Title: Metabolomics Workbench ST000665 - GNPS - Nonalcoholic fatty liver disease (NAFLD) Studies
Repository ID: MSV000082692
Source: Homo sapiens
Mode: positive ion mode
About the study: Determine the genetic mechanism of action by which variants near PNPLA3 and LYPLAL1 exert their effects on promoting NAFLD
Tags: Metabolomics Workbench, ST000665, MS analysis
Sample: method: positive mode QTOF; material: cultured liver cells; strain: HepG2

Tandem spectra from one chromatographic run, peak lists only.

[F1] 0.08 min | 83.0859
M/Z                  RelativeIntensity
55.054               100
83.083               67
55.066               21

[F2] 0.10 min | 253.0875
M/Z                  RelativeIntensity
195.036              100
116.968              85
59.063               49
253.089              16
134.979              5
88.938               3
152.989              3

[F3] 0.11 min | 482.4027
M/Z                  RelativeIntensity
482.402              100
283.176              59
133.085              17
465.372              14
177.112              11
89.061               9
465.402              3
447.362              2
299.089              2
422.131              2
239.142              2
195.126              2
283.047              2
465.125              2

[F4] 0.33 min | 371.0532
M/Z                  RelativeIntensity
195.027              100
268.251              69
116.963              55
328.991              27
353.062              21
268.935              17
310.982              11
59.058               11
129.049              11
232.971              9
292.988              9
134.974              8
329.013              8
268.951              7
118.983              6
241.173              6
59.067               6
354.200              5

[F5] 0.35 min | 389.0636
M/Z                  RelativeIntensity
195.035              100
116.968              33
177.044              30
371.055              21
283.048              9
389.068              8
354.149              4
134.977              4
329.006              3
336.055              3
230.044              3

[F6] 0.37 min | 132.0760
M/Z                  RelativeIntensity
90.051               100
86.093               69
87.053               6
69.067               6
114.060              5
87.073               3

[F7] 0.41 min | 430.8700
M/Z                  RelativeIntensity
136.940              100
234.917              98
332.894              68
430.872              9

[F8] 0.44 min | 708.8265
M/Z                  RelativeIntensity
610.851              100
512.871              90
708.827              62
332.893              61
316.920              58
234.917              57
414.897              40
136.940              27
218.943              18
528.848              17
430.874              7
626.830              3

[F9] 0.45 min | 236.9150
M/Z                  RelativeIntensity
138.938              100
136.940              48
236.914              16
195.035              9
116.969              7
176.874              7

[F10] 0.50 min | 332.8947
M/Z                  RelativeIntensity
136.940              100
234.917              71
272.945              19
332.891              18

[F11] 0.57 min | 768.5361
M/Z                  RelativeIntensity
376.259              100
393.286              67
768.536              17
751.510              12

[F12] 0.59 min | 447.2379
M/Z                  RelativeIntensity
447.239              100
59.062               19
430.127              10
430.190              8
293.190              5
376.255              3
429.317              3
373.183              3
327.169              3
387.030              2
60.064               2
105.069              2
202.893              2
376.275              2
358.250              1
387.137              1
275.178              1
60.071               1
